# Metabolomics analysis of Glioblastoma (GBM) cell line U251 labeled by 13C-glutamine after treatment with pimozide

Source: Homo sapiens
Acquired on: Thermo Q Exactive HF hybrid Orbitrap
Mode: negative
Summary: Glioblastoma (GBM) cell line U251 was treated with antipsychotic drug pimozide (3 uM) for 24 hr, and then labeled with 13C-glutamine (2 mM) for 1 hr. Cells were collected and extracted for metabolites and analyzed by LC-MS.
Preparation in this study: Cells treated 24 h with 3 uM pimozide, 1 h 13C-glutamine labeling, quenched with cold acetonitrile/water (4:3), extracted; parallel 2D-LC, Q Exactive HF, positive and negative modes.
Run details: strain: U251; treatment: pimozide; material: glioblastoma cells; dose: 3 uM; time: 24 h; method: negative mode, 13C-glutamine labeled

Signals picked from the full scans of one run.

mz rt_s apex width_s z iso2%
132.068 62 6.5e6 0 - -
134.865 62 6.1e6 0 - -
132.868 62 5.6e6 0 - -
136.863 62 1.9e6 0 - -
112.986 62 7.5e6 1 1 -
225.061 62 5.1e6 1 1 -
218.066 62 2.5e6 1 - -
102.957 62 3.9e7 2 1 33
278.829 62 1.1e7 1 - -
276.832 62 8.8e6 1 - -
208.037 62 7.7e6 5 - -
220.871 62 5.4e6 1 - -
154.062 62 4.7e6 3 1 -
336.788 62 4.1e6 2 - -
286.861 62 3.7e6 1 - -
288.858 62 3.7e6 1 - -
160.915 62 3.2e6 1 - -
294.803 62 2.9e6 1 - -
228.902 62 2.2e6 1 - -
210.034 62 2.2e6 2 - -
162.912 62 2.2e6 1 - -
292.806 62 2.0e6 1 - -
222.868 62 1.8e6 2 - -
92.928 63 2.1e8 3 - -
94.925 63 1.5e8 3 - -
96.922 63 2.5e7 3 - -
280.826 63 5.2e6 1 - -
218.874 63 5.2e6 1 - -
334.791 63 2.7e6 2 - -
338.785 63 2.6e6 2 - -
110.899 63 5.7e6 3 - -
176.009 63 5.2e6 1 1 31
268.800 63 2.9e7 2 - -
150.887 63 2.0e7 2 - -
152.884 63 2.0e7 2 - -
270.797 63 1.8e7 2 - -
210.842 63 1.3e7 2 - -
208.845 63 9.7e6 2 - -
108.902 63 7.7e6 3 - -
328.756 63 6.6e6 2 - -
154.881 63 6.6e6 2 - -
272.794 63 6.1e6 2 - -
212.839 63 5.8e6 2 - -
286.771 63 5.1e6 2 - -
384.718 63 3.7e6 2 - -
444.673 63 3.0e6 2 - -
502.632 63 2.8e6 2 - -
330.753 63 2.7e6 2 - -
344.730 63 2.4e6 2 - -
560.591 63 2.3e6 2 - -
226.816 63 2.1e6 2 - -
446.670 63 1.9e6 2 - -
562.587 63 1.9e6 2 - -
402.689 63 1.8e6 2 - -
266.803 63 1.8e7 2 - -
326.759 63 8.3e6 2 - -
284.774 63 7.6e6 2 - -
324.762 63 4.6e6 2 - -
282.777 63 4.5e6 2 - -
386.715 63 3.4e6 2 - -
342.733 63 2.9e6 2 - -
442.676 63 2.7e6 2 - -
330.801 63 2.1e6 5 - -
500.634 63 2.0e6 2 - -
272.842 63 2.0e6 7 - -
504.629 63 2.0e6 2 - -
460.647 63 2.0e6 2 - -
400.692 63 1.9e6 2 - -
173.104 64 2.7e6 2 - -
215.033 64 3.8e7 3 1 32
165.040 64 4.6e6 2 1 -
325.948 64 2.6e6 9 - -
323.954 64 2.4e6 4 - -
265.995 64 4.7e6 4 - -
267.989 64 3.3e6 10 - -
152.996 64 2.9e6 6 - -
406.876 64 2.0e6 2 - -
290.958 65 5.1e6 4 - -
246.977 65 2.9e6 4 - -
224.995 65 2.3e6 4 - -
346.921 65 2.1e6 4 - -
348.917 65 1.9e6 4 - -
217.047 65 3.3e6 2 - -
151.063 65 3.4e8 5 - -
146.046 65 1.4e8 5 1 3
149.056 65 2.9e7 5 - -
186.055 65 4.8e6 3 - -
124.007 65 4.8e6 3 - -
207.014 65 3.8e6 5 - -
283.945 65 3.4e6 5 1 68
325.114 65 3.3e6 4 - -
320.097 65 2.9e6 4 - -
145.062 65 2.3e6 4 - -
228.997 65 1.8e6 5 - -
150.079 65 7.8e7 4 - -
209.021 65 4.8e7 5 - -
195.051 65 3.0e7 4 1 1
133.052 65 2.3e7 5 - -
231.003 65 2.3e7 5 - -
204.004 65 2.0e7 5 1 31
106.069 65 1.8e7 5 - -
211.018 65 1.5e7 5 - -
150.059 65 1.1e7 5 - -
225.986 65 1.0e7 5 1 28
128.035 65 9.4e6 6 1 -
102.056 65 8.0e6 6 1 -
288.962 65 8.0e6 4 - -
233.000 65 7.0e6 5 - -
245.043 65 5.3e6 5 - -
132.030 65 4.5e6 3 - -
136.044 65 4.0e6 3 - -
173.044 65 3.7e6 5 - -
266.979 65 3.6e6 4 - -
153.067 65 2.8e6 5 - -
347.096 65 2.3e6 4 - -
268.976 65 2.2e6 4 - -
131.045 65 2.0e6 5 - -
275.124 65 2.0e6 5 - -
342.079 65 2.0e6 4 - -
275.053 65 2.6e6 5 - -
135.030 65 2.2e7 2 1 1
212.887 66 4.4e6 12 - -
187.038 66 2.1e6 4 - -
118.051 66 1.7e7 5 - -
214.884 66 2.9e6 13 - -
292.072 66 2.0e6 5 - -
80.975 66 3.0e6 9 - -
134.943 66 3.0e6 12 - -
96.969 66 3.0e7 17 - -
154.928 66 1.3e7 14 - -
132.946 66 9.1e6 13 - -
105.066 67 1.9e6 5 - -
350.961 67 1.9e6 4 - -
184.986 67 2.2e6 13 - -
249.039 67 1.8e6 5 - -
271.021 67 6.5e6 5 - -
293.003 67 2.1e6 5 - -
61.988 67 8.7e6 7 - -
164.039 67 2.1e6 4 - -
210.028 68 1.4e7 6 - -
78.959 68 5.4e6 12 - -
156.925 68 4.5e6 13 - -
384.080 68 2.7e6 4 - -
232.010 68 2.1e6 6 - -
266.005 68 2.0e6 4 - -
134.865 68 3.6e6 12 - -
289.969 68 1.9e6 8 - -
166.975 69 3.7e6 10 - -
132.868 69 3.6e6 11 - -
579.026 69 4.9e6 3 1 4
481.976 69 3.1e6 7 - -
601.008 69 1.9e6 2 1 -
168.991 70 3.2e6 6 - -
402.994 71 2.4e6 4 1 -
160.842 71 2.2e8 13 - -
162.839 71 2.0e8 13 1 32
565.047 71 1.4e7 2 1 6
587.029 71 5.1e6 2 1 3
161.842 71 4.9e6 13 - -
158.847 71 1.3e7 12 - -
166.833 71 6.7e6 13 - -
308.098 73 1.2e7 6 1 2
245.043 73 3.8e6 3 1 21
105.019 74 2.6e6 2 - -
127.051 74 1.9e6 2 - -
271.999 74 2.0e7 2 1 3
293.981 74 5.8e6 2 1 4
351.940 74 2.3e6 2 - -
287.052 75 5.2e6 1 1 -
256.059 75 1.6e7 2 1 30
197.808 75 4.0e7 8 - -
195.811 75 3.2e7 7 1 -
199.805 75 1.9e7 8 - -
201.802 75 4.1e6 7 - -
193.815 75 1.9e6 7 - -
130.062 77 1.6e7 2 1 -
88.040 77 1.0e7 3 1 -
166.039 77 7.0e6 2 1 35
188.021 77 3.9e6 2 1 33
269.054 77 2.4e6 2 - -
203.067 78 7.4e6 2 1 1
158.046 78 3.0e6 3 1 -
606.073 78 8.3e7 2 1 8
160.062 78 4.4e7 2 1 1
628.056 78 1.8e7 3 1 7
176.056 78 1.4e7 3 1 1
628.558 78 2.2e6 2 1 -
192.033 79 8.0e6 2 1 4
686.015 79 2.9e6 4 1 41
347.075 79 2.1e6 2 1 33
289.069 79 2.4e6 2 - -
132.012 79 3.0e6 2 1 5
201.802 81 1.8e6 2 - -
212.887 81 1.8e6 4 - -
195.811 81 1.5e7 2 1 -
197.808 81 1.8e7 2 1 48
102.957 81 7.7e6 11 1 32
268.800 82 2.4e6 3 - -
162.041 82 2.4e7 2 1 1
132.030 82 2.8e6 3 1 -
192.051 82 3.1e6 2 1 -
152.986 82 2.1e6 1 - -
155.046 83 7.8e6 1 1 -
96.960 83 3.1e6 10 - -
482.960 83 1.7e7 2 1 5
504.942 83 2.6e6 3 - -
505.987 84 1.9e8 3 1 3
527.969 84 4.3e7 4 1 3
308.098 84 1.0e7 5 1 2
192.033 84 5.3e6 5 - -
236.023 84 3.0e6 4 1 -
184.986 84 2.9e6 3 - -
195.051 84 2.6e6 5 - -
245.043 84 2.5e6 3 1 -
543.941 84 2.3e6 4 1 -
166.975 84 2.0e6 4 - -
528.470 84 3.1e6 4 - -
538.960 84 5.3e6 4 - -
326.064 84 3.2e6 4 1 33
290.087 84 2.0e6 4 - -
549.951 85 4.1e6 5 - -
166.018 85 1.7e7 2 1 4
347.075 85 4.2e6 2 1 31
585.928 85 3.3e6 6 1 31
269.054 86 4.6e6 2 1 32
87.009 86 2.4e6 5 - -
112.040 87 3.9e6 2 1 -
190.018 87 3.9e6 2 - -
261.072 87 2.5e6 2 1 -
160.842 88 2.6e7 3 - -
162.839 88 2.4e7 3 1 32
197.808 88 5.7e6 3 1 47
195.811 88 4.4e6 3 1 -
177.040 88 2.1e6 3 - -
162.023 89 5.7e6 1 - -
175.036 90 7.2e6 1 1 -
179.049 90 6.5e6 2 1 1
132.030 90 4.6e6 1 - -
136.044 90 4.0e6 2 - -
543.964 91 8.6e6 4 1 -
192.033 91 2.6e6 2 1 -
521.982 91 2.5e7 4 1 -
137.028 92 2.0e8 3 - -
133.014 92 1.8e8 3 1 13
136.024 92 5.0e7 3 - -
119.017 92 1.1e7 3 - -
115.004 92 9.3e6 3 1 14
293.031 92 4.8e6 2 1 17
118.014 92 2.8e6 3 - -
289.017 92 2.1e6 2 1 29
190.973 92 3.8e6 3 1 16
297.044 92 2.4e6 2 - -
139.032 92 2.0e6 3 - -
194.986 92 4.1e6 3 - -
322.044 94 1.4e7 2 1 2
191.020 94 6.0e6 2 1 13
195.033 94 4.8e6 2 - -
380.003 94 2.1e6 2 1 31
196.036 94 1.9e6 2 1 -
304.034 94 5.1e6 1 1 1
426.022 95 1.9e7 3 1 3
483.980 95 2.3e6 4 1 38
211.001 95 2.5e6 1 1 -
103.004 96 4.7e6 2 1 -
144.030 96 3.5e6 2 - -
178.074 96 3.4e6 1 - -
160.842 97 9.0e6 2 1 93
164.836 97 2.6e6 3 - -
217.083 97 2.6e6 1 1 -
112.986 97 1.7e7 15 1 -
197.808 97 3.5e6 4 1 46
195.811 97 2.7e6 4 - -
117.019 97 2.7e6 1 1 -
146.046 98 1.1e8 2 1 1
204.004 98 6.7e6 1 1 33
116.035 98 4.1e6 2 1 -
214.033 98 3.1e6 1 - -
293.099 98 2.9e6 1 1 4
98.025 98 2.3e6 2 1 -
307.123 99 2.0e6 1 1 3
226.083 99 2.2e6 1 1 -
192.034 100 1.1e7 1 1 5
112.040 100 1.1e7 1 1 -
190.018 100 9.2e6 1 - -
155.010 100 4.3e6 1 1 -
275.088 100 4.0e6 1 1 -
159.023 100 3.5e6 1 - -
285.122 100 3.2e6 1 - -
111.020 100 2.6e6 1 1 10
150.031 100 2.4e7 1 - -
145.014 100 1.0e7 1 1 3
231.062 100 6.8e6 1 1 1
259.004 100 6.0e6 1 1 4
130.051 100 5.6e6 1 1 -
323.028 100 5.1e6 1 1 -
105.038 100 4.9e6 1 - -
206.067 100 4.7e6 1 - -
261.072 100 4.6e6 1 1 8
173.009 100 4.1e6 1 - -
742.068 100 2.9e6 1 1 7
613.141 100 2.9e6 1 1 4
187.072 100 2.6e6 1 1 -
604.069 100 2.5e6 1 - -
280.105 100 2.5e6 1 1 -
101.024 100 2.2e6 1 - -
148.024 100 2.0e6 1 - -
278.054 100 2.0e6 1 - -
203.067 100 1.9e6 1 1 5
242.078 100 1.9e6 1 1 -
89.024 100 2.9e8 1 1 1
174.041 100 1.9e8 1 1 2
116.072 100 8.5e6 1 1 -
201.038 100 4.6e6 1 1 -
178.054 100 4.4e6 1 1 14
233.030 100 2.5e6 1 1 -
442.017 100 7.3e6 1 1 -
662.101 100 6.4e6 1 1 6
157.012 100 4.8e6 1 - -
146.983 100 3.6e6 1 - -
134.047 100 2.4e6 1 1 -
588.074 100 2.0e6 1 1 -
698.078 100 1.9e6 1 1 31
540.053 100 1.8e6 1 1 -
254.071 100 3.6e6 1 1 -
148.044 101 9.0e6 1 - -
309.087 101 6.2e6 3 - -
310.090 101 5.2e6 3 - -
311.093 102 1.5e8 3 1 4
623.194 102 2.8e6 2 1 14
635.142 102 2.1e6 2 1 15
306.076 102 2.2e8 3 1 4
618.177 102 7.9e6 2 1 13
613.161 102 5.5e6 2 1 14
640.159 102 3.1e6 2 1 15
328.058 103 1.5e7 4 1 4
333.075 103 1.0e7 4 1 5
152.047 104 7.2e6 3 - -
147.030 104 2.7e7 3 1 1
129.019 104 4.1e6 3 1 -
287.994 104 2.4e6 2 1 -
217.083 104 4.7e6 3 1 -
92.928 107 7.4e6 20 - -
94.925 107 5.3e6 20 - -
146.983 107 2.8e6 13 - -
157.012 107 2.6e6 17 1 -
197.808 107 6.1e6 5 - -
195.811 107 5.0e6 5 - -
102.957 107 4.7e6 34 - -
199.805 107 2.9e6 4 1 20
112.986 109 1.6e7 100 - -
191.020 111 4.6e7 5 1 14
196.036 111 1.2e7 6 - -
111.009 111 1.9e6 5 1 14
195.033 111 3.6e7 6 - -
194.030 111 9.4e6 5 - -
162.839 123 1.3e7 24 - -
160.842 124 1.4e7 24 - -
164.836 124 4.2e6 24 - -
221.082 132 4.0e6 1 1 1
242.176 135 1.4e7 2 1 1
278.152 135 2.6e6 2 - -
147.030 139 3.8e6 28 1 -
128.035 141 3.5e6 8 1 2
133.052 141 1.3e7 8 - -
138.020 144 2.0e6 1 1 -
214.145 144 2.8e6 1 1 -
333.075 150 3.1e6 33 - -
328.058 151 4.3e6 32 1 -
306.076 151 3.5e7 25 1 4
311.093 151 2.5e7 25 1 -
196.036 151 5.5e6 21 - -
193.026 152 2.9e6 21 - -
191.020 154 2.1e7 21 1 -
195.033 154 1.7e7 21 - -
194.030 154 4.3e6 21 - -
119.017 155 4.5e6 4 - -
115.004 155 4.4e6 4 - -
160.842 168 1.0e7 32 1 -
162.839 169 9.4e6 33 - -
164.836 169 3.0e6 31 - -
133.052 177 6.0e6 22 - -
188.056 177 3.9e6 9 - -
208.028 179 4.4e6 5 - -
195.811 204 1.4e7 27 - -
199.805 204 7.8e6 27 - -
205.840 204 2.7e6 20 - -
207.836 204 2.5e6 20 - -
197.808 205 1.7e7 27 - -
117.019 210 3.5e6 13 1 8
121.033 210 2.6e6 12 - -
208.028 211 2.8e6 14 - -
180.067 215 8.7e6 11 1 -
279.038 215 2.9e6 7 - -
188.056 217 8.0e6 12 1 1
342.044 221 2.5e6 11 1 3
320.062 221 2.7e7 10 1 3
302.051 221 6.3e6 10 1 2
145.992 222 2.2e6 4 1 1
195.811 227 3.4e6 14 1 -
168.067 229 2.7e6 16 - -
